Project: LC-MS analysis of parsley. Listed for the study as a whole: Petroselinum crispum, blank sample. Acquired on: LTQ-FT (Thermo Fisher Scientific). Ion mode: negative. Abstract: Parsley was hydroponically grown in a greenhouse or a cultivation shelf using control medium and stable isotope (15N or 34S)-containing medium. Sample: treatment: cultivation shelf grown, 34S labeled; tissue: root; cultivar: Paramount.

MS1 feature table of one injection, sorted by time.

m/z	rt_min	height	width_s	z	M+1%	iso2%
819.2715	52.71	1.6e4	14	1	44	-
833.2510	52.75	1.6e4	19	1	41	-
741.2396	52.79	2.7e4	19	1	38	9
645.1824	52.79	2.6e4	14	2	81	-
473.1663	52.83	4.6e4	19	1	20	-
427.1609	52.83	4.0e4	19	1	22	-
943.3091	52.83	2.4e4	14	1	45	19
599.1980	52.83	2.4e4	14	1	32	-
471.1507	52.83	2.2e4	19	1	17	-
851.3132	52.83	2.0e4	17	1	48	12
1163.5510	52.83	1.7e4	17	1	58	27
534.1465	52.83	1.4e4	19	1	28	-
1117.5443	52.87	2.1e4	12	1	52	19
687.2336	52.87	1.6e4	24	1	30	-
679.2813	52.87	1.3e4	26	1	27	-
541.0987	52.91	4.1e4	27	1	29	-
971.4861	52.95	2.3e4	15	1	43	21
493.2289	52.99	1.7e4	20	1	23	-
566.2342	52.99	1.7e4	15	-	-	-
641.1875	52.99	1.3e4	15	1	37	-
707.3490	53.03	2.8e4	15	1	41	-
755.2192	53.07	1.8e4	20	1	48	-
485.2393	53.07	1.4e4	17	1	33	-
719.2187	53.07	1.3e4	15	1	37	-
573.2553	53.11	4.4e4	15	1	27	-
527.2500	53.11	2.2e4	15	1	32	-
665.1191	53.19	4.6e4	24	1	27	6
1019.3045	53.23	4.1e4	17	1	45	21
870.3254	53.23	1.4e4	14	1	35	-
539.1770	53.27	5.2e4	22	1	30	-
696.3080	53.31	3.2e4	14	1	30	8
633.1460	53.31	3.2e4	14	1	29	-
740.2704	53.31	2.9e4	14	1	34	-
771.3803	53.31	1.3e4	22	1	57	-
905.3246	53.35	6.8e4	22	1	41	10
917.2506	53.35	3.2e4	17	1	52	18
689.2495	53.35	2.1e4	12	1	32	-
935.2973	53.39	3.1e4	17	1	53	9
963.2561	53.39	2.7e4	17	1	67	18
365.0501	53.39	1.5e4	26	1	22	-
559.1094	53.43	1.5e4	29	1	33	-
499.2184	53.47	5.2e4	15	1	19	-
685.3802	53.47	1.6e4	19	1	39	-
582.2291	53.47	1.5e4	15	1	28	-
871.3026	53.47	1.3e4	62	-	-	-
889.2919	53.51	7.5e4	22	1	51	14
585.1823	53.51	3.5e4	24	1	32	-
743.2189	53.51	3.4e4	15	1	36	8
539.0878	53.51	2.3e4	33	1	23	-
493.2290	53.51	2.2e4	17	1	20	-
1115.3777	53.51	1.4e4	20	1	63	19
637.1773	53.55	1.7e4	22	1	36	-
529.0990	53.64	4.9e4	28	-	-	-
181.0712	53.68	1.9e4	44	-	-	-
683.1974	53.68	1.3e4	17	1	32	-
803.2041	53.72	6.2e4	16	1	36	8
861.2616	53.72	5.3e4	18	1	49	-
569.2453	53.72	1.8e4	20	-	-	-
530.1023	53.76	1.3e4	28	-	-	-
859.3199	53.79	3.5e4	11	1	48	14
690.9075	53.83	1.6e4	22	-	-	-
614.1410	53.83	1.6e4	15	-	-	-
1180.5414	53.86	4.8e4	15	1	65	-
1164.5074	53.86	4.1e4	13	1	33	-
1246.5884	53.86	3.7e4	18	1	80	44
519.2150	53.86	3.7e4	20	1	26	-
517.7203	53.86	3.6e4	18	-	-	-
614.7449	53.86	3.2e4	18	-	-	-
612.6506	53.86	2.9e4	20	-	-	-
516.9762	53.86	2.8e4	18	-	-	-
1120.6262	53.86	2.7e4	15	-	-	-
750.2113	53.86	2.7e4	18	-	-	-
1124.1290	53.86	2.5e4	15	-	-	-
747.0948	53.86	2.5e4	20	-	-	-
1149.0426	53.86	2.5e4	8	2	83	-
563.8384	53.86	2.4e4	15	-	-	-
614.1587	53.86	2.3e4	15	-	-	-
1127.6526	53.86	2.3e4	13	-	-	-
1185.5340	53.86	2.2e4	15	1	42	-
748.6497	53.86	2.1e4	18	-	-	-
690.9250	53.86	1.9e4	11	-	-	-
1122.3751	53.86	1.9e4	13	-	-	-
1251.5685	53.86	1.8e4	15	1	59	-
847.0766	53.86	1.8e4	18	-	-	-
1117.9797	53.86	1.7e4	11	-	-	-
481.1367	53.86	1.7e4	15	-	-	-
1125.8886	53.86	1.7e4	13	-	-	-
518.4666	53.86	1.6e4	15	-	-	-
839.1712	53.86	1.5e4	15	-	-	-
552.7416	53.86	1.4e4	22	-	-	-
1191.5123	53.86	1.3e4	18	-	-	-
480.4938	53.86	1.3e4	20	-	-	-
579.2298	53.86	1.2e4	18	-	-	-
843.1054	53.90	3.8e4	15	-	-	-
562.0763	53.90	3.4e4	18	-	-	-
964.8375	53.90	3.3e4	18	-	-	-
962.2563	53.90	3.1e4	18	-	-	-
1153.5232	53.90	3.1e4	15	1	57	52
562.9560	53.90	2.9e4	18	-	-	-
677.0277	53.90	2.7e4	18	-	-	-
967.4327	53.90	2.5e4	18	-	-	-
1490.7352	53.90	2.3e4	9	3	161	-
1118.8836	53.90	2.2e4	9	-	-	-
959.6889	53.90	2.0e4	18	-	-	-
675.7557	53.90	2.0e4	18	-	-	-
610.5707	53.90	2.0e4	18	-	-	-
561.1993	53.90	1.9e4	20	-	-	-
673.2261	53.90	1.9e4	18	-	-	-
560.3251	53.90	1.8e4	15	-	-	-
1182.5713	53.90	1.7e4	11	2	104	-
1135.5347	53.90	1.7e4	9	2	118	-
846.0800	53.90	1.6e4	18	-	-	-
1217.4688	53.90	1.5e4	15	1	65	-
1263.4766	53.90	1.5e4	15	1	57	-
483.7248	53.90	1.5e4	18	-	-	-
483.0752	53.90	1.4e4	15	-	-	-
966.1332	53.90	1.3e4	18	-	-	-
518.8405	53.90	1.3e4	20	-	-	-
479.8528	53.90	1.3e4	20	-	-	-
789.6252	53.90	1.3e4	15	-	-	-
1381.8258	53.90	1.3e4	11	-	-	-
482.1039	53.90	1.3e4	17	-	-	-
604.2744	53.90	1.3e4	18	2	73	-
1354.0197	53.90	1.3e4	20	-	-	-
1105.4747	53.90	1.3e4	11	-	-	-
581.2712	53.93	4.4e4	18	-	-	-
961.3849	53.93	3.2e4	11	2	92	-
614.1674	53.93	1.8e4	15	-	-	-
690.9350	53.93	1.5e4	24	-	-	-
1026.4224	53.93	1.4e4	9	2	68	-
552.7512	53.93	1.3e4	24	-	-	-
875.2776	53.97	3.7e4	16	1	42	-
935.2987	53.97	3.0e4	35	1	48	-
688.1825	53.97	2.5e4	14	2	62	-
681.2979	53.97	1.7e4	16	-	-	-
423.0932	53.97	1.2e4	27	-	-	-
707.3496	54.01	5.3e4	14	1	36	-
755.2191	54.05	1.3e4	22	-	-	-
625.2138	54.09	1.6e4	19	1	37	-
771.3807	54.09	1.5e4	19	-	-	-
555.2446	54.13	5.0e4	14	1	26	-
847.2823	54.13	1.5e4	19	1	51	-
1087.5351	54.13	1.4e4	12	1	64	-
651.3228	54.13	1.2e4	14	1	43	-
699.2653	54.17	1.5e4	15	1	41	-
669.2188	54.17	1.2e4	26	1	44	-
837.2612	54.21	4.5e4	15	1	43	12
649.2708	54.25	4.5e4	17	1	29	6
499.2184	54.29	3.3e4	17	1	24	-
663.1564	54.29	1.3e4	17	1	45	-
181.0715	54.33	1.7e4	86	-	-	-
782.2611	54.50	2.1e4	17	1	32	-
600.2762	54.50	1.4e4	15	1	29	-
678.2973	54.50	1.4e4	15	1	34	-
861.2609	54.54	5.2e4	17	1	45	14
742.2660	54.58	3.7e4	15	1	31	8
1115.3774	54.58	1.3e4	30	1	69	-
774.2922	54.62	2.7e4	15	1	41	-
865.2924	54.66	2.8e4	35	1	46	13
565.1715	54.71	2.6e4	17	1	31	-
414.1028	54.71	2.6e4	30	1	18	-
597.2552	54.75	1.8e4	13	1	45	-
582.2292	54.75	1.6e4	15	1	32	-
871.3025	54.75	1.5e4	35	-	-	-
580.4066	54.79	2.9e4	12	1	37	-
816.2764	54.83	5.3e4	20	1	35	4
859.3189	54.95	2.3e4	17	1	44	10
522.2446	54.95	2.2e4	12	1	26	-
919.3032	54.99	2.4e4	17	1	44	-
564.2383	54.99	2.2e4	12	1	29	6
181.0713	55.03	1.6e4	8	-	-	-
818.2924	55.08	2.7e4	32	1	38	11
603.2294	55.08	1.4e4	15	1	40	-
772.2766	55.08	1.4e4	47	-	-	-
1003.2515	55.12	4.4e4	17	1	62	15
467.1195	55.16	1.9e4	17	1	19	-
740.2699	55.16	1.4e4	15	1	31	-
714.2711	55.28	4.5e4	15	1	29	7
710.2875	55.28	1.9e4	15	1	36	-
1057.5242	55.28	1.8e4	15	1	69	23
397.1338	55.28	1.4e4	20	1	24	-
502.1918	55.32	1.4e4	20	1	32	-
601.2139	55.32	1.2e4	15	1	21	-
829.2190	55.36	1.3e4	18	1	52	-
609.2664	55.40	2.4e4	25	1	33	-
905.3249	55.45	1.3e4	37	-	-	-
1087.5337	55.57	1.7e4	15	1	61	22
708.2715	55.62	2.0e4	18	1	36	-
669.2184	55.62	1.6e4	18	1	31	-
1107.3465	55.70	1.7e4	28	1	43	-
181.0715	55.70	1.7e4	114	-	-	-
797.1936	55.70	1.4e4	18	1	45	15
738.2344	55.70	1.3e4	20	1	46	7
843.1988	55.70	1.2e4	15	1	46	-
553.1693	55.74	1.4e4	28	2	51	-
566.2341	55.78	1.2e4	18	1	31	-
664.2818	55.83	1.9e4	25	1	37	-
665.1189	55.87	5.6e4	28	1	32	7
829.2187	55.91	5.2e4	18	1	39	11
687.2335	55.95	1.9e4	15	1	31	-
181.0717	55.95	1.7e4	87	-	-	-
777.2605	55.99	1.2e4	15	1	46	-
584.2448	56.04	1.7e4	17	1	28	-
641.2450	56.08	1.5e4	17	1	33	-
615.1717	56.08	1.3e4	20	1	34	-
798.2862	56.12	1.5e4	20	1	41	-
1088.0366	56.16	2.4e4	12	1	28	-
729.2592	56.16	1.9e4	20	1	35	-
790.2873	56.20	1.5e4	45	1	42	-
651.1560	56.37	4.0e4	20	1	22	8
555.1143	56.45	3.5e4	27	1	30	-
772.2764	56.57	6.3e4	80	1	35	-
1067.3571	56.61	3.0e4	29	1	53	18
955.9927	56.76	4.5e4	14	1	30	-
758.2612	56.80	7.2e4	19	1	35	8
771.2504	56.80	6.0e4	14	1	36	10
181.0714	56.84	1.7e4	71	-	-	-
782.2610	56.88	1.7e4	17	1	37	-
742.2657	57.09	3.4e4	20	1	32	5
643.2604	57.21	1.3e4	18	1	40	-
565.1714	57.25	3.0e4	23	1	30	7
724.2749	57.25	1.2e4	15	1	28	-
533.0772	57.50	1.3e4	32	1	23	-
883.1933	57.55	1.6e4	15	1	42	-
650.2914	57.59	1.3e4	15	1	31	-
864.1614	57.67	1.3e4	24	1	40	-
854.2009	57.70	1.5e4	16	1	32	13
566.2343	57.74	3.7e4	14	1	29	-
724.3031	57.74	1.3e4	14	1	35	-
696.2607	57.82	2.1e4	19	1	32	-
349.0928	57.90	1.8e4	22	-	-	-
598.2605	57.99	1.2e4	18	1	33	-
925.4800	58.03	4.1e4	15	1	50	15
742.3133	58.07	2.8e4	15	1	31	8
738.2543	58.11	2.3e4	22	1	35	10
582.2291	58.15	2.9e4	27	1	29	6
715.2971	58.15	1.3e4	20	1	37	-
830.2915	58.24	1.2e4	30	1	43	11
417.1753	58.28	1.4e4	17	1	20	-
1100.3673	58.32	1.2e4	15	1	63	-
602.2555	58.36	2.9e4	22	1	26	-
624.2394	58.40	2.7e4	14	1	27	-
664.3073	58.40	1.6e4	26	1	42	-
857.2505	58.44	2.7e4	17	1	47	11
741.2644	58.51	5.1e4	16	1	30	5
596.2449	58.55	1.7e4	16	1	46	-
559.2772	58.55	1.5e4	19	1	25	-
798.2853	58.63	3.7e4	19	1	38	-
784.2859	58.75	2.6e4	15	1	34	9
741.2531	58.75	2.3e4	18	1	20	-
643.2603	58.75	1.8e4	17	1	37	-
724.3027	58.88	2.3e4	18	1	31	-
755.3853	59.01	1.9e4	25	1	37	-
316.1917	59.13	1.3e4	12	1	16	-
742.3139	59.17	2.1e4	15	1	30	-
566.2342	59.21	4.0e4	32	1	27	6
764.3175	59.26	5.4e4	15	1	33	-
552.2188	59.26	3.6e4	17	1	28	-
624.2396	59.34	2.1e4	15	1	29	-
598.2603	59.42	5.0e4	15	1	25	-
447.2517	59.55	1.6e4	291	-	-	-
550.2394	59.63	6.4e4	15	1	26	5
585.2286	59.63	2.7e4	38	1	33	6
628.2706	59.72	1.4e4	18	1	38	-
726.2707	59.89	1.5e4	15	1	36	-
925.4796	59.93	5.7e4	15	1	45	15
782.2908	59.93	1.9e4	15	1	40	-
743.2598	59.97	2.9e4	18	1	32	6
614.2550	59.97	1.8e4	25	1	36	-
559.2758	60.14	1.3e4	15	1	27	-
798.2857	60.22	1.5e4	17	1	44	-
316.1917	60.30	3.0e4	15	1	19	-
497.2140	60.30	2.7e4	15	1	23	-
767.2972	60.30	2.0e4	15	1	35	-
566.2341	60.34	5.7e4	25	1	25	-
662.2911	60.43	1.4e4	15	1	30	-
598.2604	60.43	1.2e4	15	1	25	-
433.2344	60.43	1.2e4	20	1	28	-
830.2914	60.51	1.9e4	28	1	38	-
971.4861	60.59	3.5e4	16	1	54	15
596.2446	60.59	2.3e4	30	1	28	-
1032.3139	60.68	5.9e4	15	1	45	11
515.6532	60.68	1.4e4	15	-	-	-
1030.3183	60.68	1.3e4	18	1	53	-
772.2762	60.72	3.1e4	26	1	34	7
798.2652	60.77	6.9e4	26	1	31	6
788.3073	60.81	6.7e4	18	1	40	7
784.2859	60.81	5.9e4	15	1	35	8
626.2549	60.89	2.5e4	18	1	28	6
798.2855	61.06	1.4e4	15	1	34	-
564.2183	61.15	2.0e4	15	1	22	-
596.2446	61.23	3.0e4	28	1	28	5
645.2760	61.23	1.3e4	18	1	37	-
798.2658	61.41	3.0e4	23	-	-	-
727.2646	61.49	4.0e4	15	1	28	4
681.2607	61.49	1.4e4	15	1	34	-
839.4429	61.53	2.0e4	17	1	38	13
793.4376	61.57	3.3e4	17	1	43	9
697.2860	61.57	1.9e4	19	1	44	-
743.2595	61.57	1.6e4	20	1	34	-
712.3396	61.57	1.2e4	14	1	27	-
726.2907	61.57	1.2e4	17	1	35	-
636.2597	61.69	2.3e4	14	1	30	11
486.1969	61.73	1.6e4	26	1	25	-
782.2907	61.77	1.4e4	17	1	38	-
670.2812	61.81	7.3e4	17	1	31	6
329.2333	61.93	6.1e4	17	1	17	-
626.2552	61.93	2.7e4	17	1	33	-
308.0720	61.97	1.7e4	9	-	-	-
798.2871	62.05	6.4e4	13	1	31	-
640.2716	62.05	2.8e4	21	1	35	-
1367.5311	62.08	3.0e4	11	1	60	22
588.2168	62.08	1.7e4	34	-	-	-
306.0761	62.08	1.6e4	11	-	-	-
1188.4002	62.12	1.9e4	24	1	64	-
666.1609	62.12	1.3e4	32	-	-	-
309.0759	62.15	4.6e4	22	-	-	-
1207.5151	62.15	2.6e4	9	1	49	-
614.1839	62.15	1.7e4	18	-	-	-
1186.3887	62.15	1.6e4	29	-	-	-
568.6206	62.15	1.5e4	18	-	-	-
306.0768	62.19	3.7e4	18	-	-	-
272.0890	62.19	3.5e4	20	-	-	-
1133.5341	62.19	3.2e4	16	1	85	28
614.1658	62.19	2.4e4	20	-	-	-
520.3411	62.19	2.3e4	18	-	-	-
690.9460	62.19	2.2e4	9	-	-	-
841.1342	62.19	2.1e4	20	-	-	-
481.7811	62.19	2.0e4	16	-	-	-
226.7027	62.19	2.0e4	16	-	-	-
839.1724	62.19	1.9e4	20	-	-	-
552.7560	62.19	1.8e4	16	-	-	-
518.0932	62.19	1.8e4	18	2	73	-
1171.4304	62.19	1.8e4	29	-	-	-
1133.5525	62.19	1.7e4	18	1	64	-
1250.5065	62.19	1.6e4	9	-	-	-
750.9940	62.19	1.6e4	16	-	-	-
345.4731	62.19	1.6e4	18	-	-	-
368.5047	62.19	1.5e4	22	-	-	-
566.3792	62.19	1.4e4	16	-	-	-
1107.6733	62.19	1.4e4	14	-	-	-
613.6962	62.19	1.4e4	18	-	-	-
519.5898	62.19	1.4e4	20	2	77	-
566.2866	62.19	1.3e4	18	-	-	-
528.2086	62.19	1.3e4	25	1	50	-
564.2258	62.19	1.3e4	25	2	52	-
566.0864	62.19	1.3e4	24	-	-	-
960.9710	62.19	1.2e4	22	-	-	-
517.7205	62.23	6.2e4	18	-	-	-
562.9556	62.23	5.7e4	18	-	-	-
962.2565	62.23	5.7e4	20	-	-	-
964.8368	62.23	5.6e4	18	-	-	-
843.1052	62.23	5.5e4	20	-	-	-
614.7444	62.23	4.8e4	18	-	-	-
561.1994	62.23	4.5e4	18	-	-	-
959.6894	62.23	4.3e4	18	-	-	-
612.6508	62.23	4.3e4	18	-	-	-
750.2112	62.23	4.2e4	18	-	-	-
673.2264	62.23	4.1e4	18	-	-	-
747.0955	62.23	4.0e4	18	-	-	-
563.8379	62.23	4.0e4	18	-	-	-
519.2148	62.23	3.8e4	18	2	49	-
113.2487	62.23	3.7e4	16	-	-	-
967.4311	62.23	3.7e4	18	-	-	-
748.6499	62.23	3.6e4	18	-	-	-
675.7554	62.23	3.4e4	18	-	-	-
560.3255	62.23	3.3e4	18	-	-	-
562.0761	62.23	3.2e4	18	-	-	-
1122.3752	62.23	3.0e4	18	-	-	-
677.0269	62.23	3.0e4	20	-	-	-
560.7622	62.23	2.7e4	18	-	-	-
480.4943	62.23	2.7e4	18	-	-	-
520.7177	62.23	2.6e4	20	2	35	-
615.7966	62.23	2.5e4	18	-	-	-
674.4887	62.23	2.4e4	18	-	-	-
520.4666	62.23	2.3e4	16	2	48	-
1415.1063	62.23	2.3e4	10	2	180	-
517.3483	62.23	2.3e4	14	-	-	-
1417.0319	62.23	2.3e4	12	2	150	-
610.5715	62.23	2.3e4	18	-	-	-
966.1319	62.23	2.2e4	18	-	-	-
482.1039	62.23	2.1e4	20	-	-	-
518.9652	62.23	2.1e4	16	-	-	-
516.9767	62.23	2.1e4	18	2	80	-
518.8402	62.23	2.0e4	16	2	46	-
517.9689	62.23	2.0e4	16	2	65	-
479.8533	62.23	1.8e4	18	-	-	-
751.7791	62.23	1.8e4	16	-	-	-
519.9651	62.23	1.7e4	18	-	-	-
561.6374	62.23	1.6e4	18	-	-	-
483.7241	62.23	1.6e4	18	-	-	-
837.2195	62.23	1.5e4	20	-	-	-
450.5075	62.23	1.5e4	20	-	-	-
480.7083	62.23	1.5e4	16	-	-	-
1130.3880	62.23	1.5e4	14	1	63	-
1129.4218	62.23	1.4e4	20	-	-	-
518.7159	62.23	1.4e4	18	-	-	-
840.1523	62.23	1.4e4	20	-	-	-
518.3422	62.23	1.3e4	18	-	-	-
308.0683	62.23	1.3e4	18	-	-	-
